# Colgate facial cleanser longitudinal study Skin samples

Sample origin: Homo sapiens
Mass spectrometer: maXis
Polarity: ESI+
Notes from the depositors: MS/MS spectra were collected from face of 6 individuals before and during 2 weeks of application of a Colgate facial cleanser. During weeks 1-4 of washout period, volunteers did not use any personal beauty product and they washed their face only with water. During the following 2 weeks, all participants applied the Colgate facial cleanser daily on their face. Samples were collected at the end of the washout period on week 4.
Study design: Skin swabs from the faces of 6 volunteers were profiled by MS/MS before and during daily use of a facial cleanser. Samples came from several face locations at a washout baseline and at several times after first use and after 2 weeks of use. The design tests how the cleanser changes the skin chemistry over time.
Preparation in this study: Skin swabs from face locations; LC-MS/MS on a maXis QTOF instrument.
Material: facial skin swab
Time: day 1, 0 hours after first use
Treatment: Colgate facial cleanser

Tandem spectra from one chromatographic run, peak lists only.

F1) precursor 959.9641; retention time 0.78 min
mz:252.1028 ab:16
mz:309.2521 ab:4
mz:373.9968 ab:15
mz:459.9434 ab:10
mz:490.9229 ab:17
mz:503.3994 ab:20
mz:512.4991 ab:7
mz:537.3907 ab:4
mz:580.9808 ab:14
mz:586.7773 ab:29
mz:593.0554 ab:21
mz:705.5904 ab:7
mz:714.9492 ab:15
mz:716.8055 ab:16
mz:762.9422 ab:15
mz:826.9733 ab:9
mz:861.9061 ab:12
mz:898.0276 ab:12
mz:940.9996 ab:14
mz:951.1638 ab:16
mz:957.9891 ab:49
mz:959.9614 ab:100

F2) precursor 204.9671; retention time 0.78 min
mz:114.9685 ab:5
mz:121.0121 ab:7
mz:146.0608 ab:17
mz:159.0912 ab:23
mz:160.0973 ab:5
mz:162.9714 ab:8
mz:164.1058 ab:5
mz:187.9020 ab:4
mz:188.0704 ab:100
mz:189.0728 ab:5
mz:204.9657 ab:19

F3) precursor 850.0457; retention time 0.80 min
mz:95.0088 ab:5
mz:175.9903 ab:6
mz:194.0006 ab:4
mz:227.9266 ab:4
mz:236.9615 ab:4
mz:243.9304 ab:4
mz:245.9329 ab:3
mz:248.9201 ab:5
mz:250.9157 ab:4
mz:297.9319 ab:8
mz:317.9281 ab:4
mz:340.9151 ab:3
mz:359.9464 ab:8
mz:431.9556 ab:6
mz:452.9599 ab:4
mz:460.9846 ab:4
mz:523.9588 ab:5
mz:543.9598 ab:5
mz:564.0045 ab:6
mz:569.7864 ab:4
mz:655.9857 ab:4
mz:675.9691 ab:4
mz:720.8267 ab:4
mz:757.9705 ab:4
mz:808.0065 ab:100
mz:809.0161 ab:12
mz:850.0495 ab:42

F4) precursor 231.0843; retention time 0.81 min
mz:165.1228 ab:8
mz:176.1415 ab:12
mz:189.9550 ab:17
mz:206.9966 ab:14
mz:214.0951 ab:12
mz:221.8921 ab:22
mz:223.0092 ab:18
mz:231.0838 ab:100

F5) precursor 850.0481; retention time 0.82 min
mz:247.0060 ab:3
mz:250.0717 ab:4
mz:267.0126 ab:3
mz:319.9325 ab:4
mz:357.9415 ab:3
mz:359.9503 ab:3
mz:379.0301 ab:4
mz:432.9357 ab:7
mz:513.0298 ab:4
mz:543.9528 ab:5
mz:675.9775 ab:15
mz:695.9910 ab:4
mz:807.9967 ab:100
mz:808.9881 ab:11
mz:809.9861 ab:3
mz:850.0436 ab:20

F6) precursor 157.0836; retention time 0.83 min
mz:116.9738 ab:9
mz:121.0994 ab:16
mz:139.0400 ab:16
mz:140.0743 ab:12
mz:157.0844 ab:100

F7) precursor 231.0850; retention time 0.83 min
mz:101.0619 ab:5
mz:172.1338 ab:4
mz:183.1150 ab:2
mz:202.0416 ab:6
mz:213.1213 ab:4
mz:215.0870 ab:7
mz:231.0865 ab:100

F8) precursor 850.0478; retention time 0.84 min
mz:176.9747 ab:4
mz:227.9302 ab:4
mz:248.9191 ab:5
mz:278.9737 ab:3
mz:294.1787 ab:3
mz:299.9287 ab:4
mz:319.9337 ab:5
mz:391.9272 ab:3
mz:429.9653 ab:4
mz:431.9451 ab:5
mz:452.9400 ab:5
mz:460.0026 ab:3
mz:532.0739 ab:3
mz:543.9677 ab:4
mz:635.9799 ab:5
mz:655.9547 ab:7
mz:676.0016 ab:13
mz:808.0008 ab:100
mz:809.0154 ab:17
mz:850.0521 ab:36

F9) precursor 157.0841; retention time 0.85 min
mz:117.3382 ab:4
mz:125.3840 ab:4
mz:126.9948 ab:14
mz:128.3325 ab:4
mz:142.9483 ab:4
mz:157.0819 ab:100

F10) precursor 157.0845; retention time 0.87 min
mz:131.5576 ab:4
mz:157.0832 ab:100

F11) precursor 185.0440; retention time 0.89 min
mz:84.9607 ab:48
mz:99.0652 ab:46
mz:113.9621 ab:41
mz:154.0586 ab:32
mz:160.9588 ab:56
mz:162.0054 ab:33
mz:178.8147 ab:15
mz:185.0443 ab:100

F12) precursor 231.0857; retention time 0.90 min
mz:89.0583 ab:13
mz:140.9881 ab:8
mz:190.9681 ab:8
mz:206.9733 ab:14
mz:208.0103 ab:8
mz:209.1369 ab:16
mz:211.1277 ab:11
mz:213.0128 ab:6
mz:231.0847 ab:100

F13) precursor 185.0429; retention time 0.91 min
mz:98.9681 ab:3
mz:101.0241 ab:4
mz:131.0665 ab:16
mz:143.9905 ab:12
mz:145.1049 ab:22
mz:161.0489 ab:10
mz:163.9462 ab:15
mz:168.1516 ab:6
mz:169.0816 ab:19
mz:169.1017 ab:16
mz:181.9586 ab:21
mz:185.0410 ab:100

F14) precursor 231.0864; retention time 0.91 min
mz:89.0592 ab:13
mz:116.0688 ab:10
mz:132.0288 ab:4
mz:189.1260 ab:7
mz:231.0858 ab:100

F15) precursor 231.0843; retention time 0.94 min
mz:96.0860 ab:9
mz:211.0729 ab:7
mz:231.0853 ab:100

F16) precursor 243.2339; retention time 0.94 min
mz:183.0659 ab:94
mz:183.0989 ab:71
mz:201.1879 ab:58
mz:207.1411 ab:57
mz:223.2188 ab:100
mz:225.1512 ab:87
mz:241.2167 ab:67

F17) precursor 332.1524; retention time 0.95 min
mz:145.0249 ab:16
mz:149.0608 ab:100
mz:150.0638 ab:13
mz:175.1503 ab:11
mz:210.2305 ab:3
mz:270.1230 ab:4
mz:272.1211 ab:8
mz:274.1465 ab:9
mz:303.1917 ab:5
mz:304.2015 ab:7
mz:330.2540 ab:4

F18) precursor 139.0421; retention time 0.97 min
mz:88.9534 ab:27
mz:139.0415 ab:100

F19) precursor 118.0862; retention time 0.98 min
mz:118.0857 ab:100

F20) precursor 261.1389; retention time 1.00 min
mz:86.0939 ab:17
mz:181.1228 ab:53
mz:198.1372 ab:45
mz:214.1940 ab:21
mz:215.1484 ab:72
mz:239.9411 ab:52
mz:243.1613 ab:100

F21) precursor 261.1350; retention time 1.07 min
mz:140.0599 ab:41
mz:198.1112 ab:94
mz:225.1509 ab:100
mz:242.8925 ab:22
mz:242.9846 ab:39

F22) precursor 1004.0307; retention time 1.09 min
mz:84.0755 ab:7
mz:157.0872 ab:10
mz:207.0560 ab:6
mz:265.1545 ab:6
mz:299.9215 ab:4
mz:409.1130 ab:9
mz:436.9593 ab:8
mz:493.1605 ab:5
mz:542.5592 ab:4
mz:713.1954 ab:7
mz:783.7723 ab:4
mz:921.9715 ab:4
mz:943.9896 ab:100
mz:945.0139 ab:17
mz:946.0265 ab:3
mz:957.8881 ab:7
mz:962.9018 ab:3

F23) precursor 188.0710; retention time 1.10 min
mz:113.9677 ab:17
mz:145.9516 ab:18
mz:181.9524 ab:15
mz:183.0154 ab:14
mz:188.0721 ab:100

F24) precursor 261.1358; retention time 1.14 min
mz:132.0976 ab:12
mz:136.0856 ab:6
mz:203.0533 ab:17
mz:243.1899 ab:16
mz:243.2320 ab:13
mz:245.0657 ab:12
mz:261.1345 ab:100

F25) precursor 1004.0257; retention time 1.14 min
mz:84.0795 ab:13
mz:239.0901 ab:9
mz:320.3924 ab:4
mz:401.0892 ab:11
mz:460.8013 ab:8
mz:505.9430 ab:8
mz:522.0037 ab:9
mz:527.9201 ab:8
mz:549.8488 ab:4
mz:594.6597 ab:5
mz:620.9940 ab:10
mz:654.1026 ab:7
mz:665.0322 ab:6
mz:783.7180 ab:7
mz:789.9819 ab:10
mz:922.0505 ab:11
mz:940.1904 ab:6
mz:943.9874 ab:100
mz:944.9736 ab:26
mz:945.9728 ab:12

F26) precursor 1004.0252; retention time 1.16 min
mz:126.0376 ab:13
mz:157.0907 ab:14
mz:183.7881 ab:4
mz:186.0745 ab:4
mz:225.9547 ab:9
mz:336.1941 ab:11
mz:397.1564 ab:9
mz:413.9502 ab:4
mz:420.0112 ab:8
mz:464.2362 ab:8
mz:477.0790 ab:5
mz:501.1593 ab:9
mz:525.1333 ab:16
mz:553.8004 ab:12
mz:567.3096 ab:8
mz:686.9064 ab:6
mz:724.0904 ab:6
mz:789.9890 ab:14
mz:790.9973 ab:8
mz:821.5441 ab:8
mz:906.8309 ab:6
mz:944.0004 ab:100
mz:945.0063 ab:36
mz:1002.0320 ab:8

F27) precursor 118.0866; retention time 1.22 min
mz:118.0832 ab:100
mz:118.1283 ab:25

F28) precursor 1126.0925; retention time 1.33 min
mz:143.0534 ab:5
mz:188.0707 ab:96
mz:189.0786 ab:6
mz:190.0772 ab:4
mz:205.0976 ab:100
mz:206.0997 ab:32
mz:207.1138 ab:8
mz:227.0777 ab:4
mz:228.0763 ab:6
mz:236.9692 ab:5
mz:249.0574 ab:5
mz:274.9553 ab:7
mz:291.9345 ab:5
mz:319.9373 ab:4
mz:337.1022 ab:8
mz:433.9396 ab:4
mz:509.1063 ab:5
mz:580.8019 ab:4
mz:677.9933 ab:5
mz:789.6972 ab:4
mz:790.0145 ab:5
mz:832.5807 ab:5
mz:922.0015 ab:47
mz:923.0425 ab:12
mz:943.9898 ab:6
mz:956.3763 ab:5
mz:1040.8883 ab:4
mz:1053.3352 ab:4

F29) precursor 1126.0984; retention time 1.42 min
mz:188.0724 ab:39
mz:205.0964 ab:100
mz:206.1042 ab:11
mz:537.8891 ab:3
mz:798.0361 ab:3
mz:922.0179 ab:15

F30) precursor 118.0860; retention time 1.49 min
mz:117.0424 ab:38
mz:118.0856 ab:100
mz:118.1190 ab:21

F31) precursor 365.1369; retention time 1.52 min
mz:179.0728 ab:12
mz:180.0666 ab:9
mz:183.0970 ab:8
mz:193.1997 ab:12
mz:197.2201 ab:13
mz:217.0722 ab:6
mz:247.0837 ab:9
mz:297.1729 ab:9
mz:319.1598 ab:12
mz:321.1237 ab:17
mz:337.2119 ab:11
mz:342.1811 ab:16
mz:343.2657 ab:9
mz:347.1866 ab:7
mz:363.0921 ab:8
mz:365.1393 ab:100

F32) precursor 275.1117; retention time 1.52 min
mz:110.9648 ab:4
mz:181.0801 ab:10
mz:183.1740 ab:12
mz:229.0573 ab:17
mz:229.9969 ab:6
mz:257.1066 ab:13
mz:275.1096 ab:100

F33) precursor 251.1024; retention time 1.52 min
mz:105.0759 ab:62
mz:113.0608 ab:100
mz:158.0857 ab:84
mz:193.1666 ab:66
mz:205.0626 ab:65
mz:208.1415 ab:77
mz:229.0468 ab:70

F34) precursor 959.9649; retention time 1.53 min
mz:331.2138 ab:22
mz:369.1237 ab:14
mz:380.9918 ab:9
mz:414.9497 ab:29
mz:416.7824 ab:26
mz:477.1698 ab:22
mz:480.4837 ab:11
mz:533.4951 ab:5
mz:545.9525 ab:26
mz:551.9252 ab:13
mz:642.7699 ab:16
mz:705.9799 ab:9
mz:772.1786 ab:8
mz:917.9241 ab:14
mz:957.9955 ab:99
mz:959.9695 ab:100

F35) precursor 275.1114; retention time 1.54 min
mz:113.0957 ab:23
mz:166.0497 ab:19
mz:168.2172 ab:5
mz:169.1935 ab:10
mz:212.0622 ab:13
mz:231.0811 ab:10
mz:244.2076 ab:13
mz:256.1245 ab:15
mz:259.1151 ab:13
mz:273.1018 ab:13
mz:273.1544 ab:17
mz:275.1138 ab:100

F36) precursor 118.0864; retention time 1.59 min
mz:117.9776 ab:11
mz:118.0859 ab:100
mz:118.5793 ab:7

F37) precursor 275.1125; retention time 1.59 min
mz:163.0755 ab:12
mz:166.9950 ab:13
mz:213.1488 ab:10
mz:228.9610 ab:11
mz:241.1016 ab:15
mz:257.1497 ab:8
mz:257.2142 ab:10
mz:257.2478 ab:9
mz:275.1107 ab:100

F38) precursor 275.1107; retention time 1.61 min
mz:80.9464 ab:4
mz:130.0641 ab:4
mz:162.0407 ab:8
mz:217.1049 ab:4
mz:231.0865 ab:8
mz:239.1209 ab:7
mz:268.1418 ab:3
mz:273.1636 ab:11
mz:275.1130 ab:100

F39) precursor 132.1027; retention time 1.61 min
mz:86.0962 ab:36
mz:132.1024 ab:100

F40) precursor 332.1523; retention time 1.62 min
mz:105.0320 ab:11
mz:110.0591 ab:12
mz:128.0710 ab:15
mz:149.0612 ab:100
mz:176.1017 ab:11
mz:193.0487 ab:10
mz:199.0615 ab:16
mz:211.1792 ab:11
mz:255.1010 ab:11
mz:276.6993 ab:14
mz:285.1778 ab:6
mz:291.2176 ab:10
mz:313.1368 ab:5
mz:330.1463 ab:9

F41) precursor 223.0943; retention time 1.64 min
mz:124.0770 ab:18
mz:187.1093 ab:8
mz:205.1326 ab:9
mz:205.1855 ab:12
mz:223.0964 ab:100

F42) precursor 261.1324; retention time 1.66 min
mz:132.1030 ab:11
mz:133.1090 ab:10
mz:167.0656 ab:7
mz:219.1099 ab:7
mz:219.1718 ab:4
mz:244.1046 ab:6
mz:261.1347 ab:100

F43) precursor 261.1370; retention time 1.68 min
mz:132.0984 ab:93
mz:152.0090 ab:15
mz:182.9381 ab:39
mz:197.1345 ab:40
mz:200.2027 ab:28
mz:230.1101 ab:14
mz:239.0890 ab:26
mz:239.9452 ab:22
mz:243.1197 ab:28
mz:243.2311 ab:33
mz:244.1186 ab:100
mz:244.1610 ab:41
mz:245.0901 ab:30

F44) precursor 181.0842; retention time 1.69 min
mz:135.0650 ab:9
mz:159.9722 ab:75
mz:176.9822 ab:38
mz:181.0823 ab:100

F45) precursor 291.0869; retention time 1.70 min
mz:89.0599 ab:26
mz:120.0523 ab:10
mz:123.0489 ab:33
mz:124.0479 ab:36
mz:139.0379 ab:35
mz:161.0639 ab:33
mz:165.0521 ab:48
mz:174.9685 ab:21
mz:181.0699 ab:5
mz:230.0824 ab:18
mz:234.9957 ab:12
mz:261.1578 ab:4
mz:281.9002 ab:28
mz:289.0905 ab:5
mz:289.1401 ab:25
mz:289.1732 ab:5
mz:291.0909 ab:100

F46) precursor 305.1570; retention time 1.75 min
mz:96.0905 ab:12
mz:211.2169 ab:12
mz:259.1246 ab:14
mz:263.9068 ab:13
mz:268.1064 ab:10
mz:289.0394 ab:12
mz:303.2154 ab:8
mz:305.1595 ab:100

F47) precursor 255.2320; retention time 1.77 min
mz:83.0804 ab:12
mz:89.0625 ab:30
mz:95.0806 ab:39
mz:97.1040 ab:27
mz:103.0742 ab:34
mz:107.0830 ab:20
mz:116.1100 ab:22
mz:122.1008 ab:13
mz:126.0934 ab:20
mz:133.0883 ab:18
mz:135.1134 ab:22
mz:143.1079 ab:37
mz:157.1273 ab:19
mz:163.1438 ab:10
mz:167.1367 ab:23
mz:171.0903 ab:8
mz:177.1135 ab:11
mz:185.1538 ab:45
mz:195.2024 ab:24
mz:205.1784 ab:14
mz:213.1941 ab:18
mz:219.2096 ab:82
mz:227.1302 ab:25
mz:229.1819 ab:15
mz:235.1872 ab:24
mz:237.2238 ab:100
mz:238.2256 ab:21
mz:239.1497 ab:65

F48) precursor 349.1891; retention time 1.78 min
mz:160.0441 ab:8
mz:162.0749 ab:11
mz:170.0622 ab:8
mz:185.0846 ab:25
mz:191.1472 ab:7
mz:193.0128 ab:9
mz:266.9031 ab:7
mz:271.1125 ab:10
mz:309.1623 ab:10
mz:327.1533 ab:10
mz:329.1693 ab:10
mz:332.2133 ab:13
mz:347.2582 ab:5
mz:349.1861 ab:100

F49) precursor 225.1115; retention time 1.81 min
mz:111.1155 ab:29
mz:128.9803 ab:34
mz:132.9593 ab:24
mz:136.0195 ab:5
mz:161.9645 ab:23
mz:181.1173 ab:15
mz:199.0618 ab:21
mz:207.1041 ab:28
mz:207.1407 ab:23
mz:211.2094 ab:22
mz:225.1088 ab:100

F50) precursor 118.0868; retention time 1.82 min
mz:117.9831 ab:17
mz:118.0885 ab:100
mz:118.1268 ab:16

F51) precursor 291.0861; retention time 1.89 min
mz:123.0462 ab:39
mz:139.0387 ab:76
mz:141.0379 ab:15
mz:147.0477 ab:19
mz:151.0403 ab:10
mz:165.0565 ab:36
mz:177.0904 ab:27
mz:179.0730 ab:4
mz:181.0503 ab:26
mz:193.1665 ab:15
mz:196.0705 ab:9
mz:207.0654 ab:12
mz:210.9778 ab:8
mz:223.0893 ab:22
mz:231.0672 ab:17
mz:231.0958 ab:21
mz:233.0768 ab:12
mz:235.0989 ab:11
mz:242.0702 ab:24
mz:249.1805 ab:9
mz:271.2182 ab:11
mz:273.0831 ab:14
mz:289.0828 ab:16
mz:289.1219 ab:26
mz:291.0886 ab:100
